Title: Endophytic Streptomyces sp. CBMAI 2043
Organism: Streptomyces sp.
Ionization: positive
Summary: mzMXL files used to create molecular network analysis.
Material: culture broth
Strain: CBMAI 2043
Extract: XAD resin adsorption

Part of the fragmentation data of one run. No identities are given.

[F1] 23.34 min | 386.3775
Peak m/z	rel_int
61.010	1.1
75.026	25.7
76.028	4.6
77.005	0.8
88.058	1.4
98.984	0.7
102.073	3.5
103.071	0.9
104.052	6.2
107.085	0.8
120.084	4.9
121.083	0.9
122.064	0.9
124.060	0.6
134.100	2.2
150.055	2.0
177.093	1.2
269.249	2.5
287.149	0.7
318.103	0.7
347.183	1.0
386.382	100.0

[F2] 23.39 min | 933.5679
Peak m/z	rel_int
480.980	0.8
619.994	0.7
651.065	0.6
720.252	0.7
721.408	0.6
792.488	1.2
835.342	0.7
851.188	0.7
851.957	1.7
856.909	1.4
905.581	0.8
927.732	0.6
933.577	100.0

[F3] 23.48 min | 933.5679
Peak m/z	rel_int
518.984	1.3
563.223	0.6
602.779	0.9
789.717	0.7
851.969	0.8
905.429	0.7
905.580	0.7
933.577	100.0

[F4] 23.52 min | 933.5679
Peak m/z	rel_int
253.108	1.0
353.218	0.8
355.151	0.8
453.187	0.8
520.150	0.6
544.021	1.3
578.934	0.6
579.342	1.7
582.341	1.3
721.464	0.6
792.497	1.3
851.959	1.4
933.577	100.0

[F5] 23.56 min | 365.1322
Peak m/z	rel_int
57.068	7.4
105.034	2.2
119.082	3.1
155.087	9.9
155.180	3.0
195.039	4.2
203.051	3.4
216.136	4.6
234.040	2.8
243.099	7.7
275.238	1.8
286.079	3.5
296.296	7.5
297.078	3.4
322.165	2.4
323.159	7.8
324.160	12.4
325.162	4.6
326.173	3.3
349.196	2.2
363.005	2.1
365.136	100.0

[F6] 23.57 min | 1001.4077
Peak m/z	rel_int
195.068	3.7
269.170	1.5
281.101	1.5
295.122	1.7
367.133	1.6
453.173	3.0
467.196	2.7
509.092	1.3
539.210	2.1
553.223	3.0
657.280	1.3
725.298	5.1
811.339	2.1
858.307	1.8
897.358	2.7
898.374	1.3
913.279	1.5
935.687	1.8
936.596	1.3
955.569	1.5
956.562	2.3
1001.421	100.0

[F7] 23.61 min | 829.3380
Peak m/z	rel_int
281.101	1.6
295.119	2.2
299.111	1.2
300.057	1.2
325.031	2.6
367.139	2.6
381.152	1.7
453.176	2.7
454.170	1.2
466.002	1.4
467.190	4.7
468.200	2.2
471.181	1.7
472.188	2.2
553.224	4.8
557.218	3.3
639.260	4.3
725.300	2.0
768.510	1.3
789.445	1.4
791.243	2.3
829.345	100.0

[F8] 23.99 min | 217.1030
Peak m/z	rel_int
56.966	5.4
69.067	6.8
71.049	5.0
81.072	2.8
83.087	2.2
93.973	12.6
94.064	10.1
110.060	5.1
119.083	6.2
121.102	7.4
133.100	1.6
148.089	3.0
149.095	3.5
160.062	4.9
177.104	5.3
177.153	2.0
202.165	3.0
204.149	11.5
204.922	3.4
205.130	5.1
206.130	4.7
217.106	100.0

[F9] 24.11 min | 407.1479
Peak m/z	rel_int
71.051	28.9
78.045	50.9
79.054	34.3
95.083	63.8
97.099	67.6
123.941	42.6
197.080	33.4
238.183	32.9
265.105	48.2
281.107	29.2
303.146	37.0
313.146	38.2
343.131	27.7
363.912	32.2
366.146	100.0
367.119	29.0
369.202	33.0
391.046	44.7
391.185	37.2
392.273	29.0
392.349	40.6
407.145	33.6

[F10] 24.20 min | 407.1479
Peak m/z	rel_int
59.048	17.7
70.064	24.7
80.948	16.8
90.973	38.2
109.065	21.2
116.052	59.2
122.108	12.9
124.076	47.1
174.016	13.4
206.126	21.5
227.035	23.2
251.120	16.7
255.119	31.5
299.139	17.7
299.193	19.6
319.231	18.3
323.159	13.2
338.220	12.1
351.200	12.6
365.188	19.3
366.139	100.0
369.206	11.8

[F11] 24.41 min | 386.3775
Peak m/z	rel_int
61.011	1.8
72.081	2.3
75.026	32.8
76.026	2.9
77.006	1.2
77.022	1.1
85.100	0.7
87.045	0.8
88.058	0.8
93.036	0.8
102.073	5.2
104.052	4.4
104.069	0.8
116.089	2.4
120.084	5.8
121.084	0.8
122.064	2.4
122.079	1.2
267.252	0.7
269.246	0.8
386.382	100.0

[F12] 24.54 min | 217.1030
Peak m/z	rel_int
119.083	3.6
123.081	2.4
124.082	0.9
124.967	6.2
125.094	3.0
144.053	1.7
148.026	7.9
149.062	8.0
176.143	2.5
202.121	1.9
203.145	4.9
205.125	3.0
217.105	100.0

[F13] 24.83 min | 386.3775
Peak m/z	rel_int
61.011	1.2
75.026	33.1
76.029	1.0
77.005	1.6
77.023	0.7
90.037	1.1
93.037	1.7
102.073	6.1
104.052	4.1
120.085	8.1
122.063	1.3
368.370	0.8
386.382	100.0

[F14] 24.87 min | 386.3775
Peak m/z	rel_int
72.080	1.4
75.026	41.0
76.028	1.7
77.023	1.1
88.057	1.1
102.073	7.9
104.053	6.4
120.084	7.5
121.087	0.8
122.064	2.8
368.372	1.3
386.382	100.0

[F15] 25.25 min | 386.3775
Peak m/z	rel_int
72.081	1.5
75.026	37.2
76.027	1.3
77.005	2.1
77.023	1.1
88.057	1.0
93.038	1.0
102.073	5.6
104.052	5.3
120.084	4.2
122.062	1.6
325.330	0.8
368.370	0.8
386.382	100.0

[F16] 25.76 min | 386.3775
Peak m/z	rel_int
72.081	1.4
75.026	31.5
76.027	1.9
77.005	1.1
77.023	1.2
88.058	0.8
90.037	1.1
93.038	1.0
102.073	6.9
104.052	4.2
116.088	1.0
120.084	5.7
121.086	0.9
122.064	1.1
386.382	100.0

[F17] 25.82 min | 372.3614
Peak m/z	rel_int
58.068	3.0
61.011	6.5
75.026	100.0
76.026	17.0
77.023	4.4
81.073	3.0
88.058	29.8
90.036	11.8
93.036	5.3
100.073	3.4
106.068	11.6
108.048	3.8
119.083	4.8
141.089	2.9
190.122	3.4
239.026	3.9
255.230	3.4
283.263	5.8
284.267	5.0
315.118	2.6
356.346	2.7
372.365	78.0

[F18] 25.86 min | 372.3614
Peak m/z	rel_int
58.074	3.2
75.026	89.8
76.025	7.1
77.025	5.6
88.058	29.2
90.038	7.7
93.038	3.5
93.052	4.0
101.042	5.2
102.073	5.8
106.068	11.9
108.047	5.1
108.065	3.2
123.116	3.3
155.107	3.5
283.267	4.7
289.256	4.3
328.305	6.4
333.206	4.6
354.356	3.9
358.186	3.1
372.365	100.0

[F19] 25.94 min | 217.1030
Peak m/z	rel_int
57.078	0.6
92.064	0.7
130.083	10.3
132.080	4.0
135.079	4.6
136.115	2.3
140.053	4.6
143.084	3.5
147.118	3.5
163.040	5.0
163.111	4.2
171.113	4.7
180.063	3.4
199.149	7.3
203.144	7.5
205.125	10.6
217.105	100.0

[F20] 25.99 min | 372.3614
Peak m/z	rel_int
73.047	2.1
74.040	2.4
75.026	100.0
76.027	10.8
77.023	2.7
88.058	18.3
90.037	4.6
92.054	2.5
102.073	6.3
106.068	17.4
108.048	7.5
120.084	2.4
135.115	2.2
239.026	4.1
247.091	4.0
283.266	3.8
289.132	2.5
326.248	2.5
372.365	68.1

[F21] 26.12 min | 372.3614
Peak m/z	rel_int
61.009	2.9
71.084	2.4
74.040	2.3
75.026	100.0
76.026	4.9
88.057	27.4
90.037	14.4
95.083	2.6
101.044	5.3
102.094	2.4
106.068	11.6
108.046	4.0
118.070	2.1
129.072	8.1
135.054	3.0
139.094	3.8
149.096	2.8
333.170	4.2
372.366	78.7

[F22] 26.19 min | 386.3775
Peak m/z	rel_int
72.081	0.8
75.026	32.4
76.027	1.3
77.023	0.8
88.058	1.1
93.037	1.4
102.073	6.9
103.075	0.9
104.053	5.5
116.088	0.8
120.084	4.2
122.064	1.1
368.371	1.4
386.382	100.0

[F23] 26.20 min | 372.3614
Peak m/z	rel_int
58.064	4.5
74.043	7.8
75.026	85.7
76.027	7.6
76.037	5.0
88.058	26.1
90.037	7.6
90.978	2.7
93.037	2.6
95.086	2.4
104.068	3.0
106.069	16.2
108.046	5.7
113.079	5.9
240.267	2.7
250.173	3.7
255.231	3.0
269.993	3.2
283.256	3.0
331.151	2.3
355.359	2.5
372.365	100.0

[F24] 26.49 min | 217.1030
Peak m/z	rel_int
57.075	0.5
96.959	4.4
118.062	1.7
133.064	3.4
143.087	2.0
151.099	4.7
151.114	7.4
163.045	3.4
164.109	4.9
171.118	5.5
175.111	5.7
177.125	4.5
191.162	9.9
203.144	11.4
205.125	8.0
217.104	100.0

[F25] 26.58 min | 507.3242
Peak m/z	rel_int
74.094	0.5
156.076	0.8
161.020	1.1
171.061	0.9
175.035	0.6
205.159	1.6
209.019	0.7
240.272	0.7
299.271	0.6
303.079	1.1
327.229	1.6
355.150	0.5
372.163	0.5
381.192	0.6
462.294	0.6
507.329	100.0

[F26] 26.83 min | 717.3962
Peak m/z	rel_int
347.093	0.5
555.346	0.7
717.404	100.0

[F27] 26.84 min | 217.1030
Peak m/z	rel_int
107.085	26.9
141.069	29.3
149.096	35.7
160.123	16.4
163.045	23.3
176.119	14.3
178.130	41.7
187.107	32.7
191.105	50.4
204.927	44.8
204.951	12.7
205.124	100.0

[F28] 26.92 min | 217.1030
Peak m/z	rel_int
57.068	5.9
83.049	8.1
93.068	3.9
96.088	5.0
107.967	10.4
116.070	3.0
131.087	6.8
139.036	7.2
143.088	8.5
163.138	3.2
165.130	3.7
177.126	7.7
178.087	9.6
178.125	9.4
178.162	3.4
203.144	4.0
205.125	6.7
217.105	100.0

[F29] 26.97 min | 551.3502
Peak m/z	rel_int
465.295	0.8
551.356	100.0

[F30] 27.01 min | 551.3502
Peak m/z	rel_int
551.356	100.0
551.631	25.8
